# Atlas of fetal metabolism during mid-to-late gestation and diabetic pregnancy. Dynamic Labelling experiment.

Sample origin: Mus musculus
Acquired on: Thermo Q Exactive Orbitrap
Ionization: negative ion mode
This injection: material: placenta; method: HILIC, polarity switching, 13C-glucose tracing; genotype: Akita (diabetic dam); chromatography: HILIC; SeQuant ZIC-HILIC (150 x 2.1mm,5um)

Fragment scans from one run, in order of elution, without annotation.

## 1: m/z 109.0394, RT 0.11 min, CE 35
Intense, >25%: m/z 54.195 54.381 65.049 69.546

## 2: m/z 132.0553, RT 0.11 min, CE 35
Intense, >25%: m/z 115.919
Moderate, 5-25%: m/z 116.919
Faint, <5%: m/z 65.013 80.964

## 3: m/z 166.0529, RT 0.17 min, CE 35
Intense, >25%: m/z 79.956 166.053
Faint, <5%: m/z 68.994 80.964

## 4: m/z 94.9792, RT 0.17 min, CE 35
Intense, >25%: m/z 76.969 94.979

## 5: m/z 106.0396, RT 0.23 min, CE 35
Intense, >25%: m/z 106.040
Moderate, 5-25%: m/z 64.018 65.013
Faint, <5%: m/z 56.556 62.502 62.784 75.859 78.838 84.839

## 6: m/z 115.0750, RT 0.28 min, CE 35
Intense, >25%: m/z 115.075
Moderate, 5-25%: m/z 71.012 71.049 99.924
Faint, <5%: m/z 76.967 84.017

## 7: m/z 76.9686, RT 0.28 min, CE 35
Intense, >25%: m/z 76.969
Faint, <5%: m/z 59.966

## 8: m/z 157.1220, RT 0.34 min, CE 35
Intense, >25%: m/z 157.122
Moderate, 5-25%: m/z 113.059 130.039
Faint, <5%: m/z 111.080 134.971

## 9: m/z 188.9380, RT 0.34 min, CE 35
Intense, >25%: m/z 56.994 114.963 188.938
Moderate, 5-25%: m/z 59.984 83.961 148.051 162.959
Faint, <5%: m/z 80.010 97.875 100.064

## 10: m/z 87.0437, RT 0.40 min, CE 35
Intense, >25%: m/z 87.044
Faint, <5%: m/z 51.843 51.868 54.209 60.040 67.519 69.906 84.335

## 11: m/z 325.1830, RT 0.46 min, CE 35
Intense, >25%: m/z 325.183
Moderate, 5-25%: m/z 183.010
Faint, <5%: m/z 61.063 163.105 186.091 203.007 216.008

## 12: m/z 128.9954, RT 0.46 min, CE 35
Intense, >25%: m/z 58.992 68.994 128.995
Moderate, 5-25%: m/z 83.049 85.028
Faint, <5%: m/z 65.013 111.043

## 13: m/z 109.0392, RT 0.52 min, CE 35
Intense, >25%: m/z 54.639 71.317 96.532 97.344

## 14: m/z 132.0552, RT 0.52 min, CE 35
Intense, >25%: m/z 115.919
Moderate, 5-25%: m/z 116.919
Faint, <5%: m/z 65.013 91.029 106.039 117.145

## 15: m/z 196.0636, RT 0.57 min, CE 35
Intense, >25%: m/z 79.956 196.063
Moderate, 5-25%: m/z 64.083 73.934 162.164

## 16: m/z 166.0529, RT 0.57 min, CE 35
Intense, >25%: m/z 79.956 166.053
Faint, <5%: m/z 68.994 80.964

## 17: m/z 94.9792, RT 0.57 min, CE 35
Intense, >25%: m/z 76.969 94.979

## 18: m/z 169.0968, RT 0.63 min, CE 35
Intense, >25%: m/z 169.097
Moderate, 5-25%: m/z 71.012
Faint, <5%: m/z 65.888 72.889 82.028 88.987 125.095

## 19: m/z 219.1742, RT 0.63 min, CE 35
Intense, >25%: m/z 219.174
Faint, <5%: m/z 121.117 165.004

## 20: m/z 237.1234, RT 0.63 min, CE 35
Intense, >25%: m/z 237.123
Moderate, 5-25%: m/z 193.133
Faint, <5%: m/z 50.031 62.901 176.103

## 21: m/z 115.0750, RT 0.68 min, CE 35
Intense, >25%: m/z 115.075
Moderate, 5-25%: m/z 71.012 71.049 99.924
Faint, <5%: m/z 98.883

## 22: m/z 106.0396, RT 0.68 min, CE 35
Intense, >25%: m/z 106.040
Moderate, 5-25%: m/z 64.018 65.013
Faint, <5%: m/z 83.980 100.970

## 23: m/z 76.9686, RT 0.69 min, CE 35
Intense, >25%: m/z 76.969
Faint, <5%: m/z 59.966

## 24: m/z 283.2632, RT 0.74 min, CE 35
Intense, >25%: m/z 283.263
Faint, <5%: m/z 119.951

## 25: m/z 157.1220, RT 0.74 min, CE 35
Intense, >25%: m/z 157.122
Moderate, 5-25%: m/z 113.059
Faint, <5%: m/z 115.028 130.039 134.971

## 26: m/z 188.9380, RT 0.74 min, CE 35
Intense, >25%: m/z 56.994 114.963 188.938
Moderate, 5-25%: m/z 59.984
Faint, <5%: m/z 61.961 79.887 80.010 83.960 162.959 171.119

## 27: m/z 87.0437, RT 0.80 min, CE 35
Intense, >25%: m/z 87.044
Faint, <5%: m/z 54.827 55.843 57.267 69.566 74.904

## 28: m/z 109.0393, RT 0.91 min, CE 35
Intense, >25%: m/z 52.869 58.802

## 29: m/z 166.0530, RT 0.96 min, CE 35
Intense, >25%: m/z 79.956 166.053
Faint, <5%: m/z 68.994 80.964

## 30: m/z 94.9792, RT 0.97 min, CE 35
Intense, >25%: m/z 76.969 94.979

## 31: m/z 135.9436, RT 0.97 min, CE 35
Intense, >25%: m/z 109.940 135.944
Faint, <5%: m/z 54.910 79.885

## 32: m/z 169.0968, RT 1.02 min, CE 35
Intense, >25%: m/z 169.097
Moderate, 5-25%: m/z 71.012 125.096
Faint, <5%: m/z 52.074 68.013 96.959 110.122 123.091 140.070

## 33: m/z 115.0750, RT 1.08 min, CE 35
Intense, >25%: m/z 71.012 115.075
Moderate, 5-25%: m/z 59.012 71.049 99.924
Faint, <5%: m/z 50.925 59.903

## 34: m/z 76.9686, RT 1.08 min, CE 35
Intense, >25%: m/z 76.969
Faint, <5%: m/z 59.966

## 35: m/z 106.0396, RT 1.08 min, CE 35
Intense, >25%: m/z 106.040
Moderate, 5-25%: m/z 64.018 65.013
Faint, <5%: m/z 59.957 64.021

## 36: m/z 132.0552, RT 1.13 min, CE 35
Intense, >25%: m/z 115.919
Moderate, 5-25%: m/z 65.013 91.028 106.039 116.919
Faint, <5%: m/z 83.017 107.024 107.934 109.924 116.857

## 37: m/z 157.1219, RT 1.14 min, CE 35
Intense, >25%: m/z 157.122
Moderate, 5-25%: m/z 113.059
Faint, <5%: m/z 113.096 127.040 130.039 134.972 142.175

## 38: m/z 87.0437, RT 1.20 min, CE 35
Intense, >25%: m/z 87.044
Faint, <5%: m/z 51.227

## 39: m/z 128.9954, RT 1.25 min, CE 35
Intense, >25%: m/z 58.992 68.994 128.995
Moderate, 5-25%: m/z 83.049 85.028
Faint, <5%: m/z 73.020

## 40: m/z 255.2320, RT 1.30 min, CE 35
Intense, >25%: m/z 255.232
Faint, <5%: m/z 166.053

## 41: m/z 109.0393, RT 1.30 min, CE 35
Intense, >25%: m/z 53.037 66.933 68.012 79.971 83.049

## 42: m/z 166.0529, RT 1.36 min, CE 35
Intense, >25%: m/z 79.956 166.053
Faint, <5%: m/z 68.994 80.964

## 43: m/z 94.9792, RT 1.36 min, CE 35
Intense, >25%: m/z 76.969 94.979

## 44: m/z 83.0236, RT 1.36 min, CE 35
Intense, >25%: m/z 83.024
Faint, <5%: m/z 50.898

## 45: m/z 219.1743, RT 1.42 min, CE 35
Intense, >25%: m/z 219.174
Faint, <5%: m/z 132.960

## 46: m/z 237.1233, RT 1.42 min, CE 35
Intense, >25%: m/z 237.123
Moderate, 5-25%: m/z 193.133
Faint, <5%: m/z 52.992 120.865 122.919 130.884 141.092

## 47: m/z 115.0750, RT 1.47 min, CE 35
Intense, >25%: m/z 115.075
Moderate, 5-25%: m/z 71.012 71.049 99.924
Faint, <5%: m/z 52.008 59.012 94.119 100.894

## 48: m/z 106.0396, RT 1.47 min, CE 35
Intense, >25%: m/z 106.039
Moderate, 5-25%: m/z 64.018 65.013
Faint, <5%: m/z 61.074

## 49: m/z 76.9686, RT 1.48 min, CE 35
Intense, >25%: m/z 76.969
Faint, <5%: m/z 59.966

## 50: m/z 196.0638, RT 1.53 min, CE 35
Intense, >25%: m/z 196.063
Moderate, 5-25%: m/z 79.955 171.079 181.000

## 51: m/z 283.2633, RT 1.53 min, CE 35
Intense, >25%: m/z 283.263
Faint, <5%: m/z 283.198 283.315 283.328

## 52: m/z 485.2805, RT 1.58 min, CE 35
Intense, >25%: m/z 485.280
Moderate, 5-25%: m/z 53.921
Faint, <5%: m/z 53.918 469.251

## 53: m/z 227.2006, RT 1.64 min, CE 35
Intense, >25%: m/z 227.201

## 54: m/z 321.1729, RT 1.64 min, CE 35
Intense, >25%: m/z 80.964
Faint, <5%: m/z 71.012 134.974

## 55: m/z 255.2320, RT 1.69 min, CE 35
Intense, >25%: m/z 255.232

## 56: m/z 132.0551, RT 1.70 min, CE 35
Intense, >25%: m/z 115.919
Moderate, 5-25%: m/z 65.013 91.029 106.040 116.919
Faint, <5%: m/z 65.997 68.994 86.890

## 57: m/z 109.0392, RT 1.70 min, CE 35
Intense, >25%: m/z 53.403 57.810 72.718 79.977 83.049 90.817 91.648 91.654 93.167 96.256

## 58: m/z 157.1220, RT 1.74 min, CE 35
Intense, >25%: m/z 157.122

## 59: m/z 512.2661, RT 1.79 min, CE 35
Intense, >25%: m/z 61.987 68.958 119.999 124.006 143.122 163.987 338.824 466.971 479.035

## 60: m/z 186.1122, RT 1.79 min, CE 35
Intense, >25%: m/z 107.049 125.096 186.112
Moderate, 5-25%: m/z 79.956 97.064 142.122
Faint, <5%: m/z 80.964 123.080 126.099 168.102 169.086

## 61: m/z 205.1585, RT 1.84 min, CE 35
Intense, >25%: m/z 205.158
Faint, <5%: m/z 166.053

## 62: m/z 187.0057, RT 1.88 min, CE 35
Intense, >25%: m/z 79.956 107.049 187.006
Moderate, 5-25%: m/z 80.964

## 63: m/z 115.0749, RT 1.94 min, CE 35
Intense, >25%: m/z 115.075
Faint, <5%: m/z 71.012 71.049 99.878 99.925 108.845 111.843

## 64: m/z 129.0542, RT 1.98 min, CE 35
Intense, >25%: m/z 85.064
Faint, <5%: m/z 69.033 91.029 113.059 129.054

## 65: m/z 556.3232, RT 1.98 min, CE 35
Intense, >25%: m/z 78.957 152.994 255.232
Moderate, 5-25%: m/z 96.968 111.955 124.999 180.018 409.235
Faint, <5%: m/z 110.984 163.015 179.010 238.084 435.249 464.276

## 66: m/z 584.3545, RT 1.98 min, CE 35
Intense, >25%: m/z 78.957 152.994 283.263
Moderate, 5-25%: m/z 96.968 111.955 124.999 180.018 437.265 492.307
Faint, <5%: m/z 110.984 163.015 179.010 238.084 463.280

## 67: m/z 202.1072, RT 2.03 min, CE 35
Intense, >25%: m/z 88.039 130.086 158.117 202.107
Moderate, 5-25%: m/z 59.012 71.012 74.023 89.042 114.091 123.044 140.106 158.137 187.083
Faint, <5%: m/z 156.102

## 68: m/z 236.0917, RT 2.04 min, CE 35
Intense, >25%: m/z 88.039
Moderate, 5-25%: m/z 87.055 147.043 164.070 236.090
Faint, <5%: m/z 71.012 89.042

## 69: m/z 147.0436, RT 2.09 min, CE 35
Intense, >25%: m/z 57.033 61.987 72.992 85.028 87.007 105.044 106.040 147.042
Moderate, 5-25%: m/z 51.017

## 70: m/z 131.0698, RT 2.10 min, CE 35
Intense, >25%: m/z 115.919
Moderate, 5-25%: m/z 65.013 80.963 91.028 106.039 116.919
Faint, <5%: m/z 60.997 68.994 71.096 92.024

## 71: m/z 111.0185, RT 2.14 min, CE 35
Intense, >25%: m/z 68.013 111.019
Moderate, 5-25%: m/z 82.973 83.012 83.049 85.067 101.092

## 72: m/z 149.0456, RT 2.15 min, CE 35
Intense, >25%: m/z 78.957 149.045
Moderate, 5-25%: m/z 107.049 121.028 122.060

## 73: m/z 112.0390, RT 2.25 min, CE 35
Intense, >25%: m/z 68.994
Moderate, 5-25%: m/z 60.843 63.610 77.485 77.787 84.616 85.028 105.231
Faint, <5%: m/z 51.688

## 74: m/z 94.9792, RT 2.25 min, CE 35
Intense, >25%: m/z 76.969 94.979

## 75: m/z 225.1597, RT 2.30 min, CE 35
Intense, >25%: m/z 225.160
Moderate, 5-25%: m/z 112.075 129.102 130.086 207.149
Faint, <5%: m/z 95.049 137.071 153.102 181.098 197.164

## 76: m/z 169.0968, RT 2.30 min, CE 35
Intense, >25%: m/z 169.097
Moderate, 5-25%: m/z 71.012 125.096
Faint, <5%: m/z 57.913 82.028 125.070 140.070 142.122

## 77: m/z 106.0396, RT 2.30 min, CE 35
Intense, >25%: m/z 106.040
Moderate, 5-25%: m/z 64.018 65.013
Faint, <5%: m/z 63.961 78.985

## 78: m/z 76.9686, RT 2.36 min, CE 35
Intense, >25%: m/z 76.969
Faint, <5%: m/z 59.966

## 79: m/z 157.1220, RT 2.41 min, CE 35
Intense, >25%: m/z 157.122
Moderate, 5-25%: m/z 113.059
Faint, <5%: m/z 59.999 74.023 92.957 103.908 112.039 113.096 116.070 130.039 134.972

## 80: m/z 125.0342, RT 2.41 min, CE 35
Intense, >25%: m/z 96.959 125.034
Moderate, 5-25%: m/z 56.901 65.997 77.055 97.028

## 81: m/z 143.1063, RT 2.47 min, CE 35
Intense, >25%: m/z 143.106
Moderate, 5-25%: m/z 74.023 99.044
Faint, <5%: m/z 56.979 59.012 79.036 83.048 98.989 99.080 100.021

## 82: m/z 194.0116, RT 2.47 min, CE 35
Intense, >25%: m/z 124.006 194.011
Moderate, 5-25%: m/z 79.956 80.964 86.023 106.979
Faint, <5%: m/z 65.059 65.945 92.075 106.038 123.919 165.845 176.894 176.928

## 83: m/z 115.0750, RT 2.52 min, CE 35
Intense, >25%: m/z 115.075
Moderate, 5-25%: m/z 71.012 71.049 99.924
Faint, <5%: m/z 59.012 87.055 90.012 97.028

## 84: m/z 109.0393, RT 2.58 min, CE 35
Intense, >25%: m/z 64.088 68.013 83.013 83.049

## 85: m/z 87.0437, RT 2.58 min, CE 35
Intense, >25%: m/z 87.044
Faint, <5%: m/z 61.086 64.899

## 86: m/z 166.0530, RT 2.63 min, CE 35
Intense, >25%: m/z 79.956 166.053
Faint, <5%: m/z 68.994 80.964

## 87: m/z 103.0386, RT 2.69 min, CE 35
Intense, >25%: m/z 57.033 103.039
Faint, <5%: m/z 85.028 95.896 101.023

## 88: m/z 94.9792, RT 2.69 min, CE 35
Intense, >25%: m/z 76.968 94.979

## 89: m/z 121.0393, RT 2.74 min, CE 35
Intense, >25%: m/z 79.956 93.033 121.039
Moderate, 5-25%: m/z 94.028 108.072

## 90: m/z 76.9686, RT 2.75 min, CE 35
Intense, >25%: m/z 76.969
Faint, <5%: m/z 59.966

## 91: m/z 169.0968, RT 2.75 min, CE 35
Intense, >25%: m/z 169.097
Moderate, 5-25%: m/z 71.012 96.958 125.096
